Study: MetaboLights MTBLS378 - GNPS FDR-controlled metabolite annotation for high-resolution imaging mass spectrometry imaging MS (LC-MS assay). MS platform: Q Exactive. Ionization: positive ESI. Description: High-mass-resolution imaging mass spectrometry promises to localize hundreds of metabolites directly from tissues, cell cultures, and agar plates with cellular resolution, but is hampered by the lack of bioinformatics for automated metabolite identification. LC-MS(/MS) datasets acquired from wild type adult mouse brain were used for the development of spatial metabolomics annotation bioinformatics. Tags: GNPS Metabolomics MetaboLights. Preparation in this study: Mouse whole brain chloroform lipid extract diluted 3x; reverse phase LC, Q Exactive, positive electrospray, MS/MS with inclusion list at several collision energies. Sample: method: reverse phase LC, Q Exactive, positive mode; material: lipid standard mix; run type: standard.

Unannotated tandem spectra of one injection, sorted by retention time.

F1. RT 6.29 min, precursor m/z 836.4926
836.4897 23
724.1008 4
184.0732 100
125.0002 3
86.0971 14

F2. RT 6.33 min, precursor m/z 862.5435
862.5427 33
844.5269 4
184.0734 100
125.0000 4
86.0970 11

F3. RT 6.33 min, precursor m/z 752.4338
752.4359 22
185.0772 5
184.0734 100
125.0004 4
86.0971 12
71.0983 8
71.0939 6

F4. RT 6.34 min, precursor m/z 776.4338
776.4336 20
184.0733 100
125.0001 6
86.0970 12

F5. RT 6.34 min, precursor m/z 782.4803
782.4839 26
184.0733 100
125.0002 4
86.0970 11

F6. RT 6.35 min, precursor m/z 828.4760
828.4775 25
184.0734 100
125.0004 6
86.0969 15

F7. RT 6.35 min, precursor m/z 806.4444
184.0732 100
86.0970 11
70.9987 15
70.9944 7

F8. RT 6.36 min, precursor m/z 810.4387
184.0733 100
125.0005 4
86.0971 10

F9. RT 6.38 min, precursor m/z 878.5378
878.5379 32
184.0733 100
125.0000 5
86.0970 11

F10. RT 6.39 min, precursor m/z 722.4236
722.4231 29
184.0734 100
124.9999 5
86.0970 10

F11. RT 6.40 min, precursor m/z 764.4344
764.4379 18
746.4358 5
184.0734 100
125.0003 5
86.0970 12
71.0634 7

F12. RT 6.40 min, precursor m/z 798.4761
798.4794 25
184.0733 100
86.0970 13

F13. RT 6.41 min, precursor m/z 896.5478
896.5494 31
184.0733 100
125.0001 3
86.0970 11

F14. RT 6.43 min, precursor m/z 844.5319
844.5307 24
184.0734 100
125.0000 3
86.0970 12

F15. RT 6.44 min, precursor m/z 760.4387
743.4266 5
185.0771 13
184.0733 100
125.0002 5
86.0970 11

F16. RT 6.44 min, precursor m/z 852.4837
852.4914 27
759.0397 3
716.4729 4
580.4647 3
184.0732 100
86.0970 15

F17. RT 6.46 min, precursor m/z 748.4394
748.4385 25
730.4282 3
184.0734 100
125.0001 4
86.0970 11

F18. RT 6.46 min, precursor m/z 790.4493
790.4478 19
184.0734 100
125.0004 5
86.0970 11

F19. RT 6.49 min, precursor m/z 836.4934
836.4913 25
184.0734 100
125.0000 3
86.0969 13

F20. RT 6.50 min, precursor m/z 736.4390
736.4329 25
723.7410 12
601.5967 7
528.7286 7
463.8172 6
446.7748 7
386.8770 6
363.2053 7
306.0310 6
274.2381 7
222.9506 6
184.0733 100
168.9339 6
167.0502 7
161.8234 8
117.9562 6
86.0970 9

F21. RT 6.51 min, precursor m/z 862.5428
862.5422 34
844.5372 3
184.0733 100
124.9998 4
86.0970 11

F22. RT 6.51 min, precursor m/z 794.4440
794.4453 16
776.4283 4
184.0733 100
125.0003 5
86.0970 12

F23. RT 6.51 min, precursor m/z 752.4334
752.4354 20
734.4243 4
185.0774 4
184.0734 100
125.0003 4
86.0971 11
71.0902 11

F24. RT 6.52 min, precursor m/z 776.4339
776.4344 25
758.4246 3
184.0733 100
125.0000 5
104.1074 3
86.0970 12

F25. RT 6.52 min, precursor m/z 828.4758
828.4756 31
184.0733 100
125.0004 4
86.0970 15

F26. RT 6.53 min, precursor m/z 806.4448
806.4493 22
184.0734 100
86.0971 14
71.0407 7
71.0363 13

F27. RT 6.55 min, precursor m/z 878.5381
878.5381 37
860.5262 4
184.0733 100
124.9999 4
86.0970 11

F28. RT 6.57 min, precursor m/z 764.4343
764.4366 20
746.4346 5
184.0734 100
125.0003 4
86.0970 12

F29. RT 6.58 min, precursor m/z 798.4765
798.4772 23
184.0733 100
125.0002 4
86.0970 13
71.0483 6
71.0439 5

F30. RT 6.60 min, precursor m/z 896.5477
896.5491 34
184.0734 100
125.0000 5
86.0970 11

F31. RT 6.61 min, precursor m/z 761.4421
761.4423 26
743.4381 8
185.0769 14
184.0734 100
125.0003 4
86.0970 11

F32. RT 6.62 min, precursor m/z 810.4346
184.0733 100
86.0970 11

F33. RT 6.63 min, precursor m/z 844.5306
844.5355 20
826.5170 3
184.0734 100
125.0004 4
86.0970 14

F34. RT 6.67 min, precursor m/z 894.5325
894.5371 30
184.0734 100
124.9999 5
86.0970 11

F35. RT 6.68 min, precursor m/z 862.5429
862.5427 34
844.5363 3
184.0733 100
125.0003 4
86.0970 10

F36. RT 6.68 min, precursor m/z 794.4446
794.4432 16
776.4262 7
184.0733 100
125.0005 4
86.0970 11

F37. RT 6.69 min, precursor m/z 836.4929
836.4916 24
184.0734 100
125.0003 3
86.0972 10

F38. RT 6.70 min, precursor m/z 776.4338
776.4349 23
184.0733 100
125.0000 4
86.0970 10

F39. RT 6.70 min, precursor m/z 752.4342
752.4351 17
734.4194 4
185.0771 3
184.0733 100
124.9997 5
86.0971 11

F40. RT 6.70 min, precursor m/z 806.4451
806.4506 18
184.0732 100
125.0002 6
86.0969 11

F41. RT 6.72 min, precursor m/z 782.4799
782.4847 23
184.0733 100
124.9996 5
86.0969 10
71.0818 7

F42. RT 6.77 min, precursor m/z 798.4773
798.4750 16
184.0733 100
86.0969 12

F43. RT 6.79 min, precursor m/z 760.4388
743.4340 10
185.0769 14
184.0733 100
125.0003 6
86.0971 14

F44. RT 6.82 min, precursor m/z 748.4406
748.4394 24
730.4280 3
184.0733 100
124.9998 4
86.0970 11

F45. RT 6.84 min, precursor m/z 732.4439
732.4357 25
723.6774 7
661.7410 7
463.1609 7
184.0733 100
180.0301 6
152.9739 5
107.0155 5

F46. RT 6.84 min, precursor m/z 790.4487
790.4489 16
184.0734 100
125.0001 4
104.1075 4
86.0971 13
71.0311 6
71.0266 7

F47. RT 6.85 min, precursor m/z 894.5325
894.5365 30
184.0733 100
125.0000 4
86.0970 10

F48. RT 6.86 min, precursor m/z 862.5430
862.5428 32
844.5356 4
184.0733 100
124.9999 5
86.0970 13

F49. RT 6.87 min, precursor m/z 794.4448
794.4416 14
776.4338 6
760.4286 3
184.0733 100
125.0003 4
86.0970 12

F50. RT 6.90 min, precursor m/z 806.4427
806.4532 22
184.0733 100
125.0003 5
86.0970 13

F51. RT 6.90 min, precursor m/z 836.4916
836.4913 19
184.0733 100
125.0005 3
86.0969 12

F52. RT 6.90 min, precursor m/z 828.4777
828.4725 24
184.0734 100
125.0005 3
86.0971 13

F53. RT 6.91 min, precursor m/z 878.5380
878.5382 34
860.5248 4
184.0733 100
125.0000 5
86.0970 10

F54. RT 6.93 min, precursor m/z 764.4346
764.4352 17
746.4251 5
184.0733 100
125.0000 5
86.0970 11
71.0624 6

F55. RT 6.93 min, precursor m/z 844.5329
844.5348 19
184.0734 100
86.0971 10

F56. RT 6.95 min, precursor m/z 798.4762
798.4760 18
184.0734 100
125.0002 4
86.0971 12

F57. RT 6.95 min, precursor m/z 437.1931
437.1942 100
269.3162 6
184.0735 81
180.0952 5
149.0234 7
86.0969 9
84.0556 4
69.0458 4

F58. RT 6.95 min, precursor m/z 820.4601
723.7657 4
184.0733 100
125.0000 3
86.0969 16
70.9995 19
70.9951 8

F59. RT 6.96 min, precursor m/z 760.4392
743.4305 6
185.0766 15
184.0734 100
125.0005 4
86.0971 13
60.0817 3

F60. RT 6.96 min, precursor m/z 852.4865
852.4991 22
184.0734 100
124.9997 6
86.0972 11
